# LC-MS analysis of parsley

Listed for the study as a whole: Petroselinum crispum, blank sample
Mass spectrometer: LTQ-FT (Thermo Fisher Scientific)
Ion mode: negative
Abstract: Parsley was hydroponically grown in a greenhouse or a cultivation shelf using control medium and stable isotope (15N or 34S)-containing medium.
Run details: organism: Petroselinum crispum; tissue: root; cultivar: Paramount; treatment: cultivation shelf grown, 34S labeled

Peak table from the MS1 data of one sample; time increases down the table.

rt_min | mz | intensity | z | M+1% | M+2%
13.35 | 980.3107 | 1.6e4 | - | - | -
13.35 | 1323.4303 | 1.5e4 | - | - | -
13.35 | 481.7812 | 1.4e4 | - | - | -
13.35 | 889.2697 | 1.4e4 | - | - | -
13.38 | 601.1393 | 3.2e4 | - | - | -
13.38 | 419.1409 | 3.0e4 | - | - | -
13.38 | 935.2742 | 3.0e4 | 1 | 34 | -
13.38 | 975.2462 | 2.0e4 | - | - | -
13.38 | 1156.8564 | 2.0e4 | 2 | 90 | -
13.38 | 1232.3973 | 1.9e4 | - | - | -
13.38 | 840.1540 | 1.8e4 | - | - | -
13.38 | 1066.3184 | 1.3e4 | - | - | -
13.41 | 533.1582 | 4.9e4 | 1 | 19 | -
13.41 | 985.2935 | 4.5e4 | 2 | 70 | -
13.41 | 814.2335 | 3.6e4 | - | - | -
13.41 | 254.0517 | 3.3e4 | - | - | -
13.41 | 345.4579 | 2.0e4 | - | - | -
13.41 | 325.1368 | 1.6e4 | - | - | -
13.41 | 481.4589 | 1.3e4 | - | - | -
13.43 | 943.2562 | 5.5e4 | 1 | 38 | 45
13.43 | 603.1253 | 3.4e4 | - | - | -
13.43 | 690.8830 | 2.7e4 | - | - | -
13.43 | 614.1199 | 2.7e4 | - | - | -
13.43 | 552.7094 | 2.3e4 | - | - | -
13.43 | 779.1864 | 2.2e4 | - | - | -
13.43 | 533.1889 | 1.7e4 | - | - | -
13.43 | 881.2555 | 1.4e4 | - | - | -
13.47 | 1105.3098 | 2.7e4 | - | - | -
13.47 | 531.1568 | 2.4e4 | - | - | -
13.47 | 399.1145 | 2.1e4 | - | - | -
13.47 | 281.0513 | 1.9e4 | - | - | -
13.47 | 925.2460 | 1.8e4 | - | - | -
13.47 | 192.0589 | 1.8e4 | - | - | -
13.47 | 254.0519 | 1.5e4 | - | - | -
13.50 | 763.1912 | 3.6e4 | - | - | -
13.50 | 533.1849 | 2.8e4 | - | - | -
13.50 | 106.6361 | 2.1e4 | - | - | -
13.50 | 421.0753 | 2.0e4 | - | - | -
13.50 | 1169.3879 | 1.8e4 | - | - | -
13.50 | 533.1512 | 1.4e4 | - | - | -
13.50 | 827.2672 | 1.4e4 | - | - | -
13.50 | 814.7357 | 1.3e4 | - | - | -
13.50 | 533.1455 | 1.3e4 | - | - | -
13.50 | 237.0618 | 1.3e4 | - | - | -
13.54 | 783.1887 | 6.0e4 | 1 | 33 | -
13.54 | 373.1352 | 4.4e4 | - | - | -
13.54 | 1123.3214 | 4.2e4 | 1 | 44 | 26
13.54 | 861.2737 | 3.3e4 | 1 | 38 | -
13.54 | 563.1468 | 1.8e4 | - | - | -
13.54 | 653.2149 | 1.7e4 | - | - | -
13.54 | 387.1083 | 1.5e4 | - | - | -
13.57 | 227.0774 | 4.1e4 | - | - | -
13.57 | 617.1340 | 3.9e4 | - | - | -
13.57 | 789.2525 | 3.7e4 | - | - | -
13.57 | 863.2895 | 3.1e4 | 1 | 37 | -
13.57 | 959.2507 | 2.8e4 | - | - | -
13.57 | 432.1080 | 2.5e4 | - | - | -
13.57 | 551.1464 | 1.6e4 | - | - | -
13.57 | 442.0755 | 1.6e4 | - | - | -
13.57 | 486.1466 | 1.3e4 | - | - | -
13.57 | 397.0989 | 1.3e4 | - | - | -
13.57 | 329.0727 | 1.2e4 | - | - | -
13.60 | 179.0556 | 4.2e4 | - | - | -
13.60 | 179.0563 | 3.5e4 | - | - | -
13.60 | 719.2022 | 3.3e4 | - | - | -
13.60 | 1070.3418 | 2.5e4 | - | - | -
13.60 | 736.1360 | 1.9e4 | - | - | -
13.60 | 181.0719 | 1.2e4 | - | - | -
13.63 | 403.1095 | 6.6e4 | 1 | 16 | -
13.63 | 471.0758 | 5.3e4 | - | - | -
13.63 | 733.2061 | 3.7e4 | - | - | -
13.63 | 286.0416 | 2.1e4 | - | - | -
13.63 | 439.0765 | 1.5e4 | - | - | -
13.63 | 723.2198 | 1.4e4 | - | - | -
13.63 | 1065.3400 | 1.3e4 | - | - | -
13.63 | 502.4889 | 1.3e4 | - | - | -
13.67 | 439.0860 | 7.4e4 | 1 | 16 | -
13.67 | 829.2946 | 6.7e4 | 1 | 35 | -
13.67 | 269.0516 | 5.8e4 | - | - | -
13.67 | 812.2681 | 3.0e4 | - | - | -
13.67 | 470.1516 | 3.0e4 | - | - | -
13.67 | 488.1622 | 2.0e4 | - | - | -
13.67 | 1163.2626 | 1.4e4 | - | - | -
13.70 | 519.1571 | 5.3e4 | - | - | -
13.70 | 251.0411 | 4.3e4 | - | - | -
13.70 | 612.1898 | 2.9e4 | - | - | -
13.70 | 205.0356 | 2.4e4 | - | - | -
13.70 | 833.2785 | 2.1e4 | - | - | -
13.70 | 545.2199 | 2.0e4 | - | - | -
13.70 | 373.0987 | 1.9e4 | - | - | -
13.70 | 552.7370 | 1.8e4 | - | - | -
13.70 | 429.0890 | 1.3e4 | - | - | -
13.74 | 401.1303 | 4.5e4 | - | - | -
13.74 | 635.1447 | 4.3e4 | - | - | -
13.74 | 205.0349 | 2.8e4 | - | - | -
13.77 | 223.0461 | 5.6e4 | - | - | -
13.77 | 580.1359 | 5.0e4 | - | - | -
13.77 | 533.1360 | 2.8e4 | - | - | -
13.77 | 589.1733 | 1.5e4 | - | - | -
13.80 | 477.1463 | 4.8e4 | - | - | -
13.80 | 371.0830 | 2.9e4 | - | - | -
13.80 | 945.2419 | 2.1e4 | - | - | -
13.80 | 563.1825 | 1.8e4 | - | - | -
13.80 | 639.2001 | 1.4e4 | - | - | -
13.83 | 985.2894 | 7.0e4 | - | - | -
13.83 | 399.0777 | 5.8e4 | - | - | -
13.83 | 947.3091 | 5.7e4 | - | - | -
13.83 | 343.0881 | 5.6e4 | - | - | -
13.83 | 771.2410 | 4.9e4 | - | - | -
13.83 | 603.1253 | 3.9e4 | - | - | -
13.83 | 665.1447 | 3.4e4 | - | - | -
13.83 | 799.2354 | 2.3e4 | - | - | -
13.83 | 815.2674 | 2.1e4 | - | - | -
13.87 | 513.1096 | 7.5e4 | - | - | -
13.87 | 497.1146 | 6.9e4 | - | - | -
13.87 | 649.1829 | 6.7e4 | 1 | 41 | -
13.87 | 769.2245 | 6.3e4 | 1 | 39 | 14
13.87 | 781.2241 | 6.3e4 | 1 | 40 | -
13.87 | 957.2577 | 6.1e4 | - | - | -
13.87 | 441.0884 | 5.7e4 | 1 | 21 | -
13.87 | 443.1041 | 5.6e4 | - | - | -
13.87 | 735.2301 | 4.9e4 | - | - | -
13.87 | 695.1879 | 4.8e4 | - | - | -
13.87 | 499.0605 | 4.3e4 | - | - | -
13.87 | 663.1981 | 4.0e4 | - | - | -
13.87 | 585.1082 | 3.3e4 | - | - | -
13.87 | 737.2347 | 3.2e4 | - | - | -
13.87 | 552.7282 | 3.0e4 | - | - | -
13.87 | 191.0199 | 2.6e4 | - | - | -
13.87 | 520.2159 | 2.3e4 | 2 | 78 | -
13.87 | 457.1196 | 2.2e4 | - | - | -
13.87 | 739.2141 | 2.2e4 | - | - | -
13.87 | 367.0517 | 2.1e4 | - | - | -
13.87 | 471.0990 | 2.0e4 | - | - | -
13.87 | 527.0756 | 1.5e4 | - | - | -
13.87 | 453.0996 | 1.4e4 | - | - | -
13.87 | 564.7229 | 1.4e4 | - | - | -
13.87 | 522.0873 | 1.4e4 | - | - | -
13.87 | 448.5415 | 1.3e4 | - | - | -
13.87 | 745.5475 | 1.3e4 | - | - | -
13.87 | 844.0946 | 1.2e4 | - | - | -
13.90 | 570.1522 | 7.1e4 | - | - | -
13.90 | 175.0244 | 6.9e4 | - | - | -
13.90 | 427.1091 | 5.9e4 | - | - | -
13.90 | 777.1938 | 4.7e4 | - | - | -
13.90 | 471.1353 | 4.3e4 | - | - | -
13.90 | 721.2038 | 4.2e4 | - | - | -
13.90 | 924.1809 | 4.0e4 | - | - | -
13.90 | 796.1229 | 4.0e4 | 1 | 30 | -
13.90 | 613.1400 | 3.7e4 | - | - | -
13.90 | 455.1040 | 3.7e4 | - | - | -
13.90 | 673.2265 | 3.6e4 | - | - | -
13.90 | 484.1043 | 3.5e4 | - | - | -
13.90 | 1003.2994 | 3.3e4 | - | - | -
13.90 | 308.0720 | 3.3e4 | - | - | -
13.90 | 191.0191 | 2.6e4 | - | - | -
13.90 | 608.1353 | 2.5e4 | - | - | -
13.90 | 529.1523 | 2.4e4 | - | - | -
13.90 | 841.1339 | 2.4e4 | - | - | -
13.90 | 989.3199 | 2.4e4 | - | - | -
13.90 | 518.0936 | 2.3e4 | 2 | 43 | -
13.90 | 262.0760 | 2.1e4 | - | - | -
13.90 | 857.2774 | 2.0e4 | - | - | -
13.90 | 811.1990 | 1.8e4 | - | - | -
13.90 | 557.1835 | 1.7e4 | - | - | -
13.90 | 614.1597 | 1.6e4 | - | - | -
13.90 | 619.1358 | 1.6e4 | - | - | -
13.90 | 1118.8851 | 1.5e4 | - | - | -
13.90 | 383.0833 | 1.3e4 | - | - | -
13.93 | 561.1307 | 7.5e4 | 1 | 19 | -
13.93 | 1027.3002 | 4.6e4 | - | - | -
13.93 | 692.1982 | 4.6e4 | - | - | -
13.93 | 614.1676 | 3.1e4 | - | - | -
13.93 | 690.9346 | 2.9e4 | - | - | -
13.93 | 429.1246 | 2.9e4 | - | - | -
13.93 | 679.2300 | 2.8e4 | - | - | -
13.93 | 637.2196 | 2.8e4 | 1 | 34 | -
13.93 | 552.7516 | 2.3e4 | - | - | -
13.93 | 478.1067 | 2.1e4 | - | - | -
13.93 | 275.0215 | 1.6e4 | - | - | -
13.93 | 502.5023 | 1.4e4 | - | - | -
13.93 | 345.4721 | 1.3e4 | - | - | -
13.96 | 593.1937 | 2.0e4 | - | - | -
13.96 | 581.1582 | 1.8e4 | - | - | -
13.96 | 575.1465 | 1.7e4 | - | - | -
13.96 | 483.0827 | 1.5e4 | - | - | -
13.96 | 690.9517 | 1.2e4 | - | - | -
14.00 | 319.0782 | 6.5e4 | - | - | -
14.00 | 495.1102 | 2.4e4 | - | - | -
14.00 | 341.0724 | 1.3e4 | - | - | -
14.04 | 661.1942 | 2.9e4 | 1 | 28 | -
14.08 | 549.1674 | 3.3e4 | - | - | -
14.08 | 304.9916 | 2.9e4 | - | - | -
14.11 | 227.0774 | 2.3e4 | - | - | -
14.11 | 647.1075 | 1.9e4 | - | - | -
14.11 | 530.1726 | 1.6e4 | - | - | -
14.11 | 817.2462 | 1.2e4 | - | - | -
14.15 | 681.0609 | 1.4e4 | 1 | 30 | -
14.22 | 341.1088 | 3.0e4 | - | - | -
14.26 | 379.0519 | 4.4e4 | 1 | 17 | -
14.26 | 374.9971 | 3.5e4 | 1 | 9 | -
14.26 | 717.1137 | 2.3e4 | - | - | -
14.26 | 465.1000 | 1.6e4 | 1 | 19 | -
14.30 | 445.0027 | 6.7e4 | 1 | 13 | -
14.30 | 707.1890 | 4.0e4 | 1 | 30 | 6
14.30 | 587.1467 | 3.8e4 | 1 | 21 | -
14.30 | 1129.2372 | 3.1e4 | 1 | 33 | 21
14.30 | 925.2081 | 2.2e4 | 1 | 43 | -
14.30 | 395.0466 | 1.4e4 | - | - | -
14.33 | 337.0412 | 4.5e4 | 1 | 14 | -
14.33 | 503.1621 | 3.1e4 | 1 | 18 | -
14.33 | 573.1675 | 2.9e4 | 1 | 27 | -
14.33 | 649.0295 | 1.8e4 | - | - | -
14.33 | 545.1255 | 1.6e4 | 1 | 16 | -
14.33 | 803.0824 | 1.3e4 | 1 | 30 | -
14.37 | 487.1306 | 3.5e4 | 1 | 24 | -
14.37 | 643.1130 | 1.5e4 | - | - | -
14.44 | 783.0873 | 4.8e4 | 1 | 25 | -
14.44 | 440.9711 | 4.0e4 | - | - | -
14.44 | 614.1719 | 1.4e4 | - | - | -
14.48 | 370.9656 | 2.2e4 | - | - | -
14.48 | 544.1120 | 1.2e4 | - | - | -
14.51 | 333.0098 | 3.4e4 | 1 | 14 | -
14.51 | 583.1150 | 3.3e4 | 1 | 26 | -
14.51 | 883.2205 | 2.8e4 | - | - | -
14.51 | 375.0203 | 2.1e4 | - | - | -
14.51 | 1121.1733 | 2.0e4 | 1 | 34 | -
14.51 | 199.9912 | 1.9e4 | - | - | -
14.51 | 651.8912 | 1.9e4 | - | - | -
14.54 | 569.1358 | 7.6e4 | 1 | 24 | -
14.54 | 703.1571 | 6.2e4 | 1 | 31 | 7
14.54 | 652.8990 | 3.8e4 | 1 | 23 | -
14.54 | 452.9032 | 2.2e4 | - | - | -
14.54 | 579.0604 | 1.8e4 | 1 | 19 | -
14.54 | 227.0767 | 1.5e4 | - | - | -
14.54 | 541.0899 | 1.2e4 | - | - | -
14.58 | 154.9982 | 4.7e4 | - | - | -
14.58 | 515.1253 | 2.5e4 | - | - | -
14.58 | 921.1769 | 2.5e4 | 1 | 37 | -
14.62 | 628.9666 | 2.1e4 | - | - | -
14.68 | 428.9712 | 7.0e4 | 1 | 12 | 9
14.68 | 771.0868 | 6.6e4 | 1 | 29 | 7
14.68 | 441.0719 | 4.7e4 | 1 | 14 | -
14.72 | 620.9980 | 3.5e4 | 1 | 19 | -
14.75 | 253.0925 | 1.4e4 | - | - | -
14.75 | 636.9610 | 1.3e4 | - | - | -
14.75 | 749.1201 | 1.2e4 | - | - | -
14.75 | 607.0005 | 1.2e4 | - | - | -
14.79 | 783.1877 | 2.1e4 | - | - | -
14.82 | 875.2508 | 1.8e4 | - | - | -
14.82 | 192.0224 | 1.7e4 | - | - | -
14.86 | 635.9537 | 1.9e4 | - | - | -
14.90 | 191.0180 | 3.5e4 | - | - | -
14.90 | 290.9827 | 2.4e4 | - | - | -
14.93 | 407.0044 | 3.5e4 | - | - | -
14.97 | 253.0929 | 2.9e4 | - | - | -
14.97 | 599.0313 | 2.1e4 | - | - | -
14.97 | 690.9382 | 1.4e4 | - | - | -
15.01 | 696.1916 | 1.4e4 | - | - | -
15.04 | 597.0427 | 1.4e4 | - | - | -
15.04 | 629.9961 | 1.3e4 | - | - | -
15.08 | 627.9847 | 5.4e4 | - | - | -
15.08 | 422.0057 | 2.2e4 | 1 | 21 | -
15.08 | 779.0805 | 1.5e4 | - | - | -
15.08 | 614.1657 | 1.5e4 | - | - | -
15.11 | 613.0290 | 6.3e4 | 1 | 20 | -
15.11 | 695.1878 | 5.0e4 | - | - | -
15.11 | 435.9580 | 3.3e4 | - | - | -
15.15 | 407.0045 | 2.7e4 | 1 | 20 | -
15.19 | 628.9929 | 6.1e4 | - | - | -
15.23 | 778.0729 | 3.3e4 | - | - | -
15.23 | 405.0284 | 1.9e4 | - | - | -
15.26 | 877.2089 | 1.7e4 | 1 | 33 | -
15.30 | 253.0929 | 6.7e4 | - | - | -
15.30 | 1105.2350 | 1.8e4 | - | - | -
15.37 | 650.9848 | 3.4e4 | 1 | 18 | -
15.49 | 253.0929 | 6.5e4 | 1 | 10 | -
15.53 | 227.0773 | 1.3e4 | - | - | -
15.65 | 227.0769 | 1.4e4 | - | - | -
15.69 | 362.9969 | 2.1e4 | 1 | 14 | 9
15.77 | 388.1176 | 1.9e4 | 1 | 19 | -
15.92 | 227.0773 | 1.3e4 | 1 | 11 | -
16.05 | 637.1831 | 1.2e4 | 1 | 27 | -
16.17 | 476.1335 | 5.9e4 | - | - | -
16.26 | 304.9915 | 1.7e4 | - | - | -
17.13 | 445.1197 | 1.6e4 | 1 | 17 | -
17.13 | 257.0779 | 1.3e4 | 1 | 17 | -
17.30 | 812.2669 | 1.4e4 | 1 | 37 | -
17.51 | 257.0779 | 3.2e4 | 1 | 12 | -
17.75 | 517.1407 | 2.3e4 | 1 | 19 | -
18.21 | 471.1352 | 2.3e4 | 1 | 22 | 4
18.91 | 341.1087 | 2.0e4 | - | - | -
19.60 | 549.1671 | 4.6e4 | 1 | 18 | 4
19.64 | 473.1509 | 1.3e4 | - | - | -
19.99 | 339.1296 | 2.7e4 | 1 | 15 | -
19.99 | 386.1383 | 2.2e4 | 1 | 6 | -
20.07 | 337.0774 | 5.1e4 | - | - | -
20.07 | 662.1012 | 2.6e4 | - | - | -
20.11 | 797.2201 | 4.9e4 | - | - | -
20.11 | 529.1046 | 4.0e4 | - | - | -
20.11 | 538.0826 | 2.9e4 | - | - | -
20.11 | 695.1883 | 2.0e4 | - | - | -
20.11 | 698.0375 | 1.7e4 | - | - | -
20.11 | 665.1777 | 1.6e4 | - | - | -
20.15 | 631.1359 | 2.3e4 | - | - | -
20.15 | 614.7460 | 1.6e4 | - | - | -
20.15 | 192.0225 | 1.6e4 | 1 | 22 | -
20.15 | 517.7197 | 1.6e4 | - | - | -
20.15 | 964.8383 | 1.6e4 | - | - | -
20.15 | 612.6506 | 1.5e4 | - | - | -
20.15 | 562.0763 | 1.4e4 | - | - | -
20.15 | 562.9566 | 1.3e4 | - | - | -
20.15 | 447.9579 | 1.3e4 | - | - | -
20.15 | 516.9751 | 1.3e4 | - | - | -
20.18 | 627.9847 | 6.4e4 | - | - | -
20.18 | 395.0465 | 5.9e4 | 1 | 17 | -
20.18 | 319.0780 | 2.3e4 | - | - | -
20.18 | 843.1057 | 2.1e4 | - | - | -
20.18 | 750.2120 | 1.4e4 | - | - | -
20.18 | 519.2153 | 1.4e4 | 1 | 43 | -
20.18 | 407.0046 | 1.2e4 | - | - | -
20.22 | 628.9931 | 5.1e4 | 1 | 22 | 16
20.22 | 435.9579 | 4.3e4 | 1 | 16 | -
20.22 | 613.0286 | 1.9e4 | 1 | 19 | -
20.26 | 533.1356 | 5.2e4 | 1 | 19 | 4
20.26 | 421.0023 | 5.1e4 | 1 | 13 | -
20.26 | 405.0284 | 1.4e4 | - | - | -
20.62 | 387.1143 | 7.2e4 | 1 | 13 | -
20.66 | 471.1355 | 1.7e4 | 1 | 18 | -
20.70 | 427.1093 | 3.4e4 | 1 | 17 | -
20.70 | 341.1089 | 1.2e4 | 1 | 12 | -
20.77 | 613.1403 | 2.5e4 | 1 | 22 | -
20.77 | 469.0966 | 1.8e4 | - | - | -
20.81 | 725.2718 | 1.4e4 | - | - | -
20.85 | 544.2248 | 4.1e4 | 1 | 22 | -
20.89 | 473.1513 | 4.4e4 | 1 | 17 | -
20.89 | 500.1986 | 1.7e4 | 1 | 28 | -
20.99 | 253.0930 | 6.6e4 | - | - | -
20.99 | 725.2357 | 5.7e4 | 1 | 29 | 6
20.99 | 517.1412 | 1.6e4 | 1 | 25 | -
21.03 | 512.1622 | 6.0e4 | 1 | 22 | -
21.03 | 429.1250 | 2.2e4 | - | - | -
21.03 | 375.1063 | 1.8e4 | 1 | 13 | 30
21.06 | 514.1779 | 2.0e4 | 1 | 20 | -
21.06 | 468.1608 | 1.3e4 | 1 | 18 | -
21.06 | 552.1339 | 1.3e4 | 1 | 24 | -
21.10 | 583.1155 | 2.1e4 | 1 | 23 | -
21.10 | 198.9879 | 1.5e4 | - | - | -
21.13 | 808.3096 | 1.8e4 | 1 | 31 | -
21.13 | 967.4335 | 1.3e4 | - | - | -
21.16 | 257.0781 | 3.6e4 | 1 | 12 | -
21.16 | 962.2555 | 1.3e4 | - | - | -
21.20 | 635.1713 | 1.8e4 | 1 | 28 | -
21.20 | 546.1304 | 1.3e4 | 1 | 24 | -
21.20 | 468.1615 | 1.2e4 | 1 | 20 | 17
21.24 | 198.9886 | 3.4e4 | 1 | 12 | -
21.24 | 198.9880 | 3.0e4 | 1 | 13 | -
21.24 | 437.1066 | 1.3e4 | - | - | -
21.28 | 577.0817 | 1.6e4 | 1 | 24 | -
21.28 | 398.9841 | 1.3e4 | - | - | -
21.31 | 592.0370 | 1.8e4 | 1 | 22 | -
21.35 | 541.1048 | 3.5e4 | 1 | 22 | 7
21.58 | 340.1330 | 2.6e4 | - | - | -
21.58 | 402.1254 | 2.0e4 | 1 | 16 | -
21.62 | 725.2719 | 1.4e4 | 1 | 30 | -
21.66 | 469.0966 | 1.9e4 | 1 | 16 | -
22.03 | 526.1778 | 3.5e4 | - | - | -
22.66 | 459.1353 | 2.5e4 | 1 | 18 | -
23.06 | 415.1454 | 3.6e4 | 1 | 15 | -
23.66 | 429.1247 | 2.9e4 | 1 | 14 | -
23.66 | 369.1401 | 2.7e4 | 1 | 16 | -
23.70 | 501.1460 | 2.0e4 | 1 | 16 | 4
23.83 | 459.1352 | 2.9e4 | 1 | 18 | 4
24.23 | 415.1455 | 1.4e4 | - | - | -
24.27 | 455.1403 | 2.0e4 | 1 | 19 | 4
24.36 | 685.1825 | 3.0e4 | 1 | 25 | 7
24.69 | 481.0870 | 3.2e4 | 1 | 17 | -
24.69 | 538.1082 | 3.0e4 | 1 | 18 | 7
24.73 | 647.2038 | 1.8e4 | - | - | -
24.84 | 468.1724 | 7.0e4 | 1 | 26 | -
24.84 | 469.0967 | 2.8e4 | 1 | 20 | -
24.84 | 669.2247 | 2.4e4 | 1 | 38 | -
24.84 | 949.8220 | 2.1e4 | 2 | 77 | -
24.84 | 501.1827 | 2.0e4 | 1 | 33 | -
24.84 | 727.2293 | 1.8e4 | - | - | -
24.84 | 679.2667 | 1.7e4 | - | - | -
24.84 | 437.1066 | 1.7e4 | - | - | -
24.84 | 377.1034 | 1.5e4 | - | - | -
24.84 | 614.1811 | 1.4e4 | - | - | -
24.84 | 690.9512 | 1.3e4 | - | - | -
24.84 | 385.1217 | 1.3e4 | 1 | 38 | -
24.84 | 809.2330 | 1.3e4 | - | - | -
24.84 | 751.2417 | 1.2e4 | 2 | 83 | -
24.88 | 1077.4104 | 6.0e4 | 2 | 90 | -
24.88 | 732.1777 | 5.0e4 | 1 | 37 | -
24.88 | 429.1251 | 3.8e4 | - | - | -
24.88 | 843.1057 | 3.7e4 | - | - | -
24.88 | 614.7462 | 3.4e4 | - | - | -
24.88 | 964.8382 | 3.3e4 | - | - | -
24.88 | 962.2550 | 3.1e4 | - | - | -
